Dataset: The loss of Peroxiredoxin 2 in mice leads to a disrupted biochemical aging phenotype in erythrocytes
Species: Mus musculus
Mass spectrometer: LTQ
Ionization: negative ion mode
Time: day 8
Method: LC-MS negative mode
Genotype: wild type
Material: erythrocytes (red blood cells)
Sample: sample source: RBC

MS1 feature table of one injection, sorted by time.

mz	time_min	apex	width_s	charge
501.8	4.82	2.0e3	7	-
416.7	4.82	1.9e3	5	-
858.9	4.82	1.8e3	4	1
508.3	4.82	1.4e3	4	-
272.4	4.82	1.3e3	3	-
536.6	4.82	1.1e3	5	-
466.3	4.82	9.5e2	3	-
268.5	4.83	2.4e3	6	-
270.3	4.83	2.2e3	10	-
443.7	4.83	1.4e3	2	-
484.9	4.83	1.2e3	4	-
486.0	4.83	1.1e3	4	-
298.4	4.84	3.0e3	2	-
341.2	4.84	2.1e3	4	-
370.3	4.84	1.6e3	4	-
405.3	4.84	1.6e3	5	-
326.1	4.84	1.5e3	5	-
529.1	4.84	1.3e3	3	1
468.5	4.84	1.3e3	9	1
670.3	4.84	1.2e3	5	-
394.3	4.84	1.1e3	6	-
354.4	4.84	1.0e3	5	-
487.1	4.84	1.0e3	4	-
707.8	4.84	9.8e2	5	-
334.6	4.85	6.2e3	51	1
524.6	4.85	1.9e3	2	-
248.3	4.85	1.5e3	6	-
451.2	4.85	1.3e3	6	-
520.2	4.85	9.6e2	3	-
266.4	4.85	5.9e3	2	-
461.6	4.85	1.4e3	2	-
434.7	4.85	1.4e3	4	-
521.0	4.85	1.3e3	4	1
348.7	4.85	1.3e3	3	-
564.4	4.85	1.2e3	3	-
415.4	4.85	1.1e3	3	-
594.0	4.85	1.1e3	3	-
472.1	4.85	1.1e3	2	-
374.8	4.85	9.6e2	6	-
275.0	4.86	2.3e3	16	-
387.5	4.86	2.0e3	1	-
435.6	4.86	1.4e3	6	-
351.4	4.86	1.3e3	5	-
428.8	4.86	1.2e3	2	-
539.8	4.86	1.0e3	5	-
575.5	4.86	9.8e2	6	-
345.5	4.87	1.1e4	2	1
238.1	4.87	5.6e3	3	-
456.5	4.87	1.9e3	2	-
336.2	4.87	1.6e3	7	-
479.9	4.87	1.3e3	3	-
572.3	4.87	1.3e3	3	-
545.0	4.87	1.1e3	3	-
557.1	4.87	1.1e3	4	-
379.3	4.87	1.0e3	4	-
344.6	4.88	8.9e3	2	-
343.5	4.88	6.0e3	2	-
342.5	4.88	4.0e3	2	-
341.5	4.88	3.0e3	2	-
170.2	4.88	2.8e3	5	-
337.4	4.88	2.3e3	2	-
202.3	4.88	1.9e3	6	-
406.7	4.88	1.8e3	4	-
340.4	4.88	1.6e3	3	-
504.0	4.88	1.6e3	3	-
350.2	4.88	1.5e3	9	-
412.9	4.88	1.3e3	4	-
498.0	4.88	1.1e3	4	-
501.1	4.88	9.5e2	3	-
326.6	4.88	4.1e3	5	-
339.2	4.88	2.3e3	4	-
524.2	4.88	2.2e3	3	1
502.1	4.88	1.4e3	2	-
352.5	4.88	1.3e3	6	-
546.1	4.88	1.2e3	5	-
438.8	4.88	1.2e3	3	-
333.6	4.89	4.6e3	43	-
328.6	4.89	2.4e3	3	-
516.3	4.89	2.4e3	2	1
542.3	4.89	1.7e3	3	-
353.2	4.89	1.5e3	6	-
514.8	4.89	1.3e3	5	-
384.4	4.89	1.1e3	7	-
308.3	4.89	1.1e3	8	-
586.1	4.89	1.0e3	4	-
574.0	4.89	9.5e2	5	-
414.3	4.90	1.7e3	4	-
394.7	4.90	1.5e3	7	-
349.6	4.90	1.1e3	3	-
455.3	4.90	1.1e3	4	-
606.0	4.90	1.0e3	2	-
206.3	4.91	1.9e3	12	-
372.2	4.91	1.7e3	8	-
523.1	4.91	1.4e3	3	-
419.6	4.91	1.3e3	1	-
543.2	4.91	1.2e3	2	-
494.9	4.91	1.1e3	2	-
461.0	4.91	1.1e3	3	-
375.2	4.91	9.5e2	8	-
325.3	4.91	3.2e3	2	-
417.3	4.91	2.3e3	4	-
464.3	4.91	1.5e3	3	-
425.8	4.91	1.3e3	5	-
818.1	4.91	1.1e3	7	-
627.8	4.92	3.4e3	3	-
427.3	4.92	2.2e3	4	-
444.2	4.92	2.0e3	5	-
556.0	4.92	2.0e3	6	-
448.0	4.92	1.8e3	2	-
404.8	4.92	1.7e3	3	-
678.1	4.92	1.7e3	2	-
596.1	4.92	1.5e3	2	-
472.6	4.92	1.5e3	5	-
518.9	4.92	1.5e3	7	-
673.6	4.92	1.3e3	4	-
410.2	4.92	1.2e3	3	-
750.8	4.92	9.5e2	3	1
251.9	4.93	1.1e4	2	-
235.3	4.93	9.1e3	3	-
264.5	4.93	6.9e3	3	-
378.9	4.93	6.4e3	2	-
152.2	4.93	6.1e3	6	-
418.5	4.93	5.7e3	6	-
468.6	4.93	5.5e3	2	-
154.3	4.93	4.6e3	2	-
685.4	4.93	4.1e3	2	-
341.0	4.93	3.5e3	5	-
476.1	4.93	3.5e3	3	-
636.6	4.93	3.5e3	2	-
292.3	4.93	3.4e3	2	-
246.0	4.93	3.3e3	2	-
156.3	4.93	3.3e3	4	-
286.7	4.93	2.9e3	28	-
365.7	4.93	2.9e3	2	-
846.3	4.93	2.8e3	2	-
222.2	4.93	2.7e3	3	-
397.5	4.93	2.6e3	2	-
446.5	4.93	2.6e3	2	-
484.6	4.93	2.5e3	3	-
443.0	4.93	2.4e3	3	-
565.1	4.93	2.3e3	2	-
830.7	4.93	2.1e3	2	-
436.8	4.93	2.1e3	10	-
247.3	4.93	2.0e3	3	-
324.3	4.93	2.0e3	3	-
589.2	4.93	1.5e3	2	-
449.9	4.93	1.4e3	4	-
616.1	4.93	1.3e3	5	-
493.6	4.93	1.3e3	4	-
514.0	4.93	1.2e3	5	-
496.0	4.93	1.2e3	11	-
430.5	4.93	1.2e3	3	-
742.9	4.93	1.2e3	3	-
581.5	4.93	1.0e3	4	-
738.0	4.93	1.0e3	7	-
372.9	4.93	4.4e3	5	-
686.2	4.93	4.0e3	2	-
295.1	4.93	3.9e3	3	-
848.3	4.93	3.3e3	3	-
309.2	4.93	2.9e3	5	-
323.3	4.93	2.5e3	3	-
643.2	4.93	2.5e3	3	-
431.2	4.93	2.4e3	2	-
287.4	4.93	2.3e3	3	-
538.5	4.93	1.8e3	3	-
234.1	4.93	1.8e3	2	-
560.4	4.93	1.6e3	2	-
378.5	4.93	1.6e3	9	-
594.1	4.93	1.4e3	3	-
461.4	4.93	1.4e3	1	-
339.5	4.93	1.0e3	2	-
544.6	4.93	9.6e2	5	-
380.4	4.94	1.0e4	5	-
266.4	4.94	7.5e3	2	-
225.1	4.94	6.1e3	2	-
223.8	4.94	3.5e3	2	-
379.4	4.94	3.5e3	3	-
586.6	4.94	3.4e3	3	-
764.6	4.94	2.5e3	5	-
370.7	4.94	2.5e3	20	-
795.5	4.94	1.9e3	4	-
409.4	4.94	1.8e3	3	-
338.5	4.94	1.7e3	4	-
385.3	4.94	1.6e3	4	-
496.3	4.94	1.5e3	4	-
433.1	4.94	1.3e3	3	-
276.0	4.94	1.2e3	5	-
652.1	4.94	1.2e3	5	-
432.0	4.94	1.2e3	3	-
504.4	4.94	1.2e3	2	-
649.8	4.94	1.0e3	4	-
480.2	4.95	5.2e3	4	-
377.3	4.95	2.6e3	2	-
459.1	4.95	2.1e3	3	-
386.5	4.95	1.4e3	3	-
477.4	4.95	1.3e3	2	-
536.2	4.95	1.3e3	2	-
453.1	4.95	1.1e3	4	-
517.1	4.95	1.1e3	2	-
285.3	4.95	3.3e3	5	-
